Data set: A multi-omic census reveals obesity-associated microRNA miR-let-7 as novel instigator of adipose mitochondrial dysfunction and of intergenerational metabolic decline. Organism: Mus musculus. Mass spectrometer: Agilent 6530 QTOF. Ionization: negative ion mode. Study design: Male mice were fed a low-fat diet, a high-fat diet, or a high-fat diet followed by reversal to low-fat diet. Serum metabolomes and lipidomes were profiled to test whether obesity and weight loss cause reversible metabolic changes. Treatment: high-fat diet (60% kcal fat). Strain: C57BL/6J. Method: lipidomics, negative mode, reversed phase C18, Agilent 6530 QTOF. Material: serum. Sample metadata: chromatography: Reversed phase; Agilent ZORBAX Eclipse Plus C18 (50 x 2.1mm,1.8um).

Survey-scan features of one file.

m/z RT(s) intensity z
225.013 421 1.2e3 -
929.702 422 2.3e3 -
867.650 422 1.5e3 -
972.676 423 1.2e3 1
181.069 423 1.3e3 -
983.011 423 1.3e3 -
936.673 423 1.1e3 1
884.578 424 2.1e3 1
288.014 424 1.3e3 -
930.701 424 1.3e3 -
754.575 424 2.4e3 1
812.664 424 2.1e3 -
927.670 424 1.5e3 -
884.666 425 1.5e3 -
421.157 425 2.4e3 -
885.583 425 1.6e3 -
202.032 425 1.3e3 -
319.230 425 1.1e3 -
721.545 426 1.9e3 1
321.001 426 1.5e3 -
702.585 426 1.5e3 -
195.081 426 1.3e3 -
813.664 426 1.1e3 -
745.545 426 1.1e3 1
860.579 426 2.9e3 1
291.197 426 1.7e3 -
677.514 426 1.2e3 -
155.029 426 1.1e3 -
221.002 427 1.3e3 -
409.402 427 1.2e3 -
269.089 427 1.7e3 -
838.595 427 1.6e3 1
701.537 427 1.6e3 -
927.685 427 1.3e3 -
409.405 427 1.3e3 -
305.161 427 1.2e3 -
716.596 428 1.6e3 -
738.587 428 1.3e3 1
717.594 428 1.2e3 1
886.595 428 2.8e3 1
311.169 428 1.5e3 -
225.016 428 1.3e3 -
297.085 428 1.2e3 -
776.601 428 1.1e3 1
722.626 429 1.8e3 -
423.142 429 1.2e3 -
403.003 429 1.1e3 -
698.596 429 1.1e3 -
309.175 429 2.7e3 -
684.612 429 2.5e3 1
880.665 429 1.6e3 1
662.604 429 1.5e3 1
624.590 429 1.5e3 1
702.595 429 1.3e3 -
794.614 430 1.6e3 1
864.623 430 1.3e3 -
1027.604 430 1.1e3 1
321.006 430 1.1e3 -
203.104 430 1.1e3 -
944.605 431 2.0e3 1
638.572 431 1.9e3 -
983.002 431 1.3e3 -
1026.598 431 1.9e3 -
139.004 431 1.1e3 -
374.991 432 2.3e3 -
353.203 432 2.0e3 -
690.595 432 1.3e3 -
294.180 432 1.2e3 -
1108.600 432 1.1e3 -
1197.756 433 1.2e3 1
101.005 433 1.6e3 -
423.143 433 1.4e3 -
711.629 433 1.3e3 -
225.011 433 1.2e3 -
397.225 433 1.1e3 -
785.006 434 1.4e3 -
300.012 434 1.8e3 -
219.006 434 1.8e3 -
160.976 434 1.6e3 -
202.032 434 1.3e3 -
572.431 435 1.8e3 1
269.092 435 1.6e3 -
444.982 435 1.4e3 -
764.598 435 1.3e3 1
297.084 435 1.2e3 -
797.037 435 1.1e3 -
155.001 436 2.0e3 -
375.179 436 1.3e3 -
682.592 436 2.6e3 -
155.029 436 1.6e3 -
195.085 436 1.4e3 -
401.135 436 1.3e3 -
806.604 437 3.0e3 1
179.057 437 1.7e3 -
269.087 437 1.6e3 -
709.613 437 1.3e3 -
487.303 437 1.2e3 -
240.100 437 1.1e3 -
113.072 438 2.6e3 -
227.201 438 1.1e3 -
158.938 438 1.2e3 -
401.140 438 1.2e3 -
876.703 438 1.1e3 -
1037.713 439 2.3e3 1
887.701 439 2.0e3 -
181.071 439 1.9e3 -
664.590 439 1.4e3 1
797.024 439 1.2e3 -
697.545 439 1.8e3 1
101.006 439 1.7e3 -
409.312 439 1.4e3 -
916.705 439 1.4e3 1
1119.714 439 1.3e3 1
395.387 439 1.1e3 -
956.700 440 3.1e3 -
283.033 440 2.0e3 -
878.672 440 1.4e3 1
918.717 440 1.3e3 1
139.006 440 1.2e3 -
864.664 440 2.5e3 1
657.564 440 1.6e3 -
470.032 440 1.3e3 -
912.672 440 1.2e3 -
971.715 440 1.2e3 -
171.099 440 1.1e3 -
454.115 440 1.1e3 -
306.027 441 3.1e3 -
886.697 441 2.9e3 -
733.580 441 2.2e3 -
888.708 441 2.0e3 1
269.091 441 1.5e3 -
957.691 441 1.3e3 -
694.998 441 1.1e3 -
860.671 441 2.8e3 1
489.281 441 2.1e3 -
943.683 441 1.4e3 -
98.940 441 1.4e3 -
447.033 441 1.3e3 -
942.686 442 2.1e3 1
422.134 442 2.1e3 -
197.963 442 1.6e3 -
868.668 442 1.6e3 1
225.017 442 1.5e3 -
866.667 442 1.5e3 -
511.350 442 1.3e3 -
287.993 442 1.3e3 -
567.006 442 1.1e3 -
552.034 442 1.2e3 -
891.684 442 1.1e3 -
155.001 443 2.3e3 -
397.226 443 1.4e3 -
782.632 443 1.9e3 1
203.028 443 1.5e3 -
797.039 443 1.1e3 -
155.028 444 1.3e3 -
417.033 444 1.1e3 -
826.677 444 2.9e3 1
449.004 444 1.3e3 -
337.225 444 1.1e3 -
630.558 445 1.7e3 1
340.123 445 1.3e3 -
240.097 445 1.2e3 -
444.982 445 1.2e3 -
160.064 445 1.1e3 -
221.001 445 1.5e3 -
454.119 445 1.2e3 -
403.119 445 1.1e3 -
223.141 446 2.0e3 -
337.230 446 1.4e3 -
708.608 446 3.0e3 1
844.623 446 1.3e3 -
219.007 446 1.2e3 -
657.567 447 2.0e3 -
737.594 447 1.2e3 -
155.006 447 1.8e3 -
797.035 448 1.1e3 -
798.594 449 2.4e3 1
685.615 449 1.3e3 -
730.624 449 1.3e3 -
697.597 449 1.2e3 -
729.637 449 2.1e3 -
297.084 449 1.2e3 -
636.593 449 1.1e3 -
754.620 450 2.4e3 -
684.611 450 2.3e3 -
219.004 450 1.5e3 -
441.002 450 1.3e3 -
780.616 451 1.4e3 -
734.619 451 1.6e3 1
840.604 451 1.4e3 1
202.032 451 1.2e3 -
546.017 451 1.1e3 -
321.002 452 1.5e3 -
297.088 452 1.1e3 -
669.598 452 2.5e3 -
723.572 452 2.0e3 -
690.602 452 1.1e3 -
720.579 453 1.8e3 -
606.582 453 2.1e3 1
710.629 454 2.2e3 1
